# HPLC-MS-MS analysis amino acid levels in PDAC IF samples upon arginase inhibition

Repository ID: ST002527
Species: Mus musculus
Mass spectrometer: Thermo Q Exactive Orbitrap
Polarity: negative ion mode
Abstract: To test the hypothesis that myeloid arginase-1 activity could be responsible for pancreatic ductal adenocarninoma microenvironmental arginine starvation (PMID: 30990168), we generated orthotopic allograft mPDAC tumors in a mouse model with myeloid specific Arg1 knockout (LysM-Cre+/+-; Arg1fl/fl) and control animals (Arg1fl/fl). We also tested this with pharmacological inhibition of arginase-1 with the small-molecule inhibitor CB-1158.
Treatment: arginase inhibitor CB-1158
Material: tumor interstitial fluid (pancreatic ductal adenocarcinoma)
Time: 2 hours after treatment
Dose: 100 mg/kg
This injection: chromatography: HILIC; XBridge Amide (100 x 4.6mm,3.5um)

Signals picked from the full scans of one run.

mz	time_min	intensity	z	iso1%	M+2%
159.9653	11.48	2.0e4	-	-	-
101.0243	11.50	8.6e5	-	-	-
74.0249	11.50	6.0e5	-	-	-
103.0400	11.50	5.6e5	-	-	-
226.9964	11.50	4.7e5	-	-	-
142.9986	11.50	1.5e5	-	-	-
89.0148	11.50	7.9e4	-	-	-
125.9000	11.50	4.7e4	-	-	-
201.1358	11.50	4.7e4	-	-	-
254.0154	11.50	4.0e4	-	-	-
119.0315	11.50	2.0e4	-	-	-
262.9552	11.50	1.7e4	-	-	-
88.9941	11.53	9.4e4	-	-	-
137.0244	11.53	3.7e4	-	-	-
136.1014	11.53	3.6e4	-	-	-
418.0182	11.53	1.9e4	-	-	-
235.9737	11.53	1.8e4	-	-	-
170.9024	11.53	1.8e4	-	-	-
89.0221	11.55	2.3e5	-	-	-
234.9205	11.55	2.6e4	-	-	-
178.8401	11.55	1.9e4	-	-	-
215.0148	11.55	1.9e4	-	-	-
175.0013	11.58	9.3e4	-	-	-
85.9999	11.58	6.2e4	-	-	-
176.8434	11.58	4.3e4	-	-	-
156.9842	11.58	3.3e4	-	-	-
141.0288	11.58	2.1e4	-	-	-
89.0437	11.61	4.5e4	-	-	-
119.0394	11.61	2.6e4	-	-	-
155.0084	11.61	1.9e4	-	-	-
194.9557	11.61	1.9e4	-	-	-
61.9899	11.63	2.3e4	-	-	-
269.2486	11.66	2.0e4	-	-	-
294.9416	11.66	1.8e4	-	-	-
111.0200	11.68	5.5e5	-	-	-
133.0195	11.68	2.6e4	-	-	-
175.0250	11.68	2.2e4	-	-	-
173.1185	11.68	2.1e4	-	-	-
130.0595	11.68	1.9e4	-	-	-
294.0289	11.68	1.8e4	-	-	-
135.0300	11.70	8.3e4	-	-	-
121.0313	11.70	4.2e4	-	-	-
60.0201	11.70	3.6e4	-	-	-
124.0075	11.73	2.2e4	-	-	-
132.0914	11.73	1.7e4	-	-	-
138.0877	11.75	3.0e5	-	-	-
89.0220	11.75	2.5e5	-	-	-
223.0711	11.75	6.5e4	-	-	-
135.0185	11.75	5.4e4	-	-	-
125.9000	11.75	4.7e4	-	-	-
133.0088	11.75	3.6e4	-	-	-
135.0300	11.78	9.3e4	-	-	-
138.0720	11.78	4.9e4	-	-	-
133.0192	11.78	3.0e4	-	-	-
138.1075	11.78	2.6e4	-	-	-
147.0299	11.80	3.2e5	-	-	-
163.0735	11.80	1.7e5	-	-	-
138.0808	11.80	3.1e4	-	-	-
178.0861	11.80	2.9e4	-	-	-
206.0809	11.80	2.4e4	-	-	-
138.1280	11.80	2.0e4	-	-	-
151.0514	11.80	1.7e4	-	-	-
120.0351	11.80	1.7e4	-	-	-
131.0905	11.83	2.1e5	-	-	-
138.1541	11.83	1.4e5	-	-	-
138.0353	11.83	1.1e5	-	-	-
212.0260	11.83	1.0e5	-	-	-
89.0559	11.83	9.7e4	-	-	-
85.0082	11.83	3.5e4	-	-	-
375.1622	11.83	2.9e4	-	-	-
257.1143	11.83	2.4e4	-	-	-
132.9730	11.83	1.7e4	-	-	-
138.0880	11.85	4.4e5	-	-	-
138.1365	11.85	1.6e5	-	-	-
138.0860	11.85	1.5e5	-	-	-
299.1762	11.85	9.9e4	-	-	-
138.0843	11.85	9.2e4	-	-	-
146.0458	11.85	6.6e4	-	-	-
139.0979	11.85	3.4e4	-	-	-
163.0248	11.85	3.2e4	-	-	-
155.0464	11.85	3.0e4	-	-	-
121.0139	11.85	2.2e4	-	-	-
195.0511	11.88	5.6e5	-	-	-
154.0623	11.88	1.3e5	-	-	-
135.0300	11.88	9.5e4	-	-	-
165.0405	11.88	8.5e4	-	-	-
132.0305	11.88	7.4e4	-	-	-
238.0684	11.88	5.3e4	-	-	-
229.0596	11.88	4.5e4	-	-	-
132.0797	11.88	3.9e4	-	-	-
302.0998	11.88	3.8e4	-	-	-
258.0522	11.88	3.0e4	-	-	-
238.8917	11.88	2.8e4	-	-	-
235.0670	11.88	2.6e4	-	-	-
115.0209	11.88	2.5e4	-	-	-
149.0608	11.88	2.3e4	-	-	-
178.9839	11.88	2.1e4	-	-	-
272.0380	11.88	1.7e4	-	-	-
126.0198	11.88	1.7e4	-	-	-
220.0965	11.90	7.6e5	1	3	-
236.0705	11.90	6.7e5	-	-	-
137.0965	11.90	6.4e5	-	-	-
234.0813	11.90	2.6e5	-	-	-
134.0178	11.90	2.0e5	-	-	-
312.0588	11.90	1.8e5	-	-	-
196.0519	11.90	1.6e5	-	-	-
296.0827	11.90	1.2e5	-	-	-
315.1501	11.90	1.1e5	-	-	-
321.1598	11.90	7.3e4	-	-	-
276.1285	11.90	7.2e4	-	-	-
318.0738	11.90	6.4e4	-	-	-
213.0857	11.90	6.1e4	-	-	-
192.0232	11.90	5.6e4	-	-	-
198.0492	11.90	5.5e4	-	-	-
354.1060	11.90	5.2e4	-	-	-
125.9003	11.90	4.3e4	-	-	-
136.0870	11.90	3.8e4	-	-	-
174.0702	11.90	3.3e4	-	-	-
258.1176	11.90	3.2e4	-	-	-
136.0932	11.90	3.1e4	-	-	-
277.1942	11.90	2.9e4	-	-	-
96.9600	11.90	2.6e4	-	-	-
397.1537	11.90	2.6e4	-	-	-
138.4287	11.90	2.5e4	-	-	-
151.0399	11.90	2.5e4	-	-	-
219.0933	11.90	2.4e4	-	-	-
336.0952	11.90	2.2e4	-	-	-
153.0305	11.90	1.9e4	-	-	-
199.0975	11.90	1.8e4	-	-	-
124.0195	11.90	1.8e4	-	-	-
214.0233	11.92	4.4e4	-	-	-
185.0455	11.92	2.4e4	-	-	-
187.0614	11.92	2.0e4	-	-	-
138.0681	11.95	2.5e4	-	-	-
137.7595	11.95	2.3e4	-	-	-
138.0890	11.98	3.8e5	-	-	-
138.1022	11.98	8.7e4	-	-	-
138.0812	11.98	5.0e4	-	-	-
138.0774	11.98	4.8e4	-	-	-
274.0262	11.98	2.9e4	-	-	-
131.0786	11.98	2.9e4	-	-	-
241.2174	11.98	2.2e4	-	-	-
190.0357	11.98	2.0e4	-	-	-
396.1522	11.98	1.7e4	-	-	-
191.0198	12.00	8.3e5	-	-	-
138.1377	12.00	1.7e5	-	-	-
138.0332	12.00	1.5e5	-	-	-
209.0302	12.00	5.7e4	-	-	-
114.9364	12.00	5.5e4	-	-	-
334.0477	12.00	2.8e4	-	-	-
171.8745	12.00	2.2e4	-	-	-
218.1115	12.00	2.0e4	-	-	-
314.0558	12.00	1.8e4	-	-	-
227.0703	12.00	1.8e4	-	-	-
138.1007	12.02	1.6e5	-	-	-
89.0475	12.02	1.0e5	-	-	-
135.0300	12.02	9.6e4	-	-	-
89.0147	12.02	5.5e4	-	-	-
120.0126	12.02	2.7e4	-	-	-
88.9884	12.02	2.3e4	-	-	-
148.0335	12.02	2.1e4	-	-	-
113.0357	12.02	1.8e4	-	-	-
119.0171	12.05	6.7e5	-	-	-
189.1246	12.05	1.6e5	-	-	-
89.0552	12.05	9.6e4	-	-	-
89.0373	12.05	4.9e4	-	-	-
307.1512	12.05	4.5e4	-	-	-
147.1025	12.05	3.5e4	-	-	-
138.8521	12.05	2.7e4	-	-	-
137.3408	12.05	2.6e4	-	-	-
170.9023	12.05	2.6e4	-	-	-
271.0814	12.05	2.4e4	-	-	-
255.1076	12.05	2.4e4	-	-	-
185.1181	12.05	2.0e4	-	-	-
222.0149	12.05	1.8e4	-	-	-
285.2708	12.05	1.7e4	-	-	-
403.3068	12.05	1.7e4	-	-	-
89.0339	12.07	5.8e4	-	-	-
221.0865	12.07	2.2e4	-	-	-
292.9457	12.07	1.7e4	-	-	-
152.1154	12.10	4.5e4	-	-	-
136.1014	12.10	2.6e4	-	-	-
249.1002	12.10	2.4e4	-	-	-
159.0858	12.10	1.8e4	-	-	-
152.1092	12.12	2.0e5	-	-	-
89.0019	12.12	9.6e4	-	-	-
241.0861	12.12	5.2e4	-	-	-
182.1156	12.12	3.3e4	-	-	-
241.0713	12.12	2.9e4	-	-	-
130.0227	12.12	2.9e4	-	-	-
121.0132	12.12	2.5e4	-	-	-
371.1050	12.12	1.9e4	-	-	-
327.0774	12.12	1.8e4	-	-	-
265.1157	12.15	5.9e4	-	-	-
319.0638	12.15	3.9e4	-	-	-
203.0566	12.15	3.7e4	-	-	-
89.0219	12.17	2.3e5	-	-	-
253.0931	12.19	1.7e4	-	-	-
146.1016	12.22	4.5e5	-	-	-
227.1014	12.22	9.6e4	-	-	-
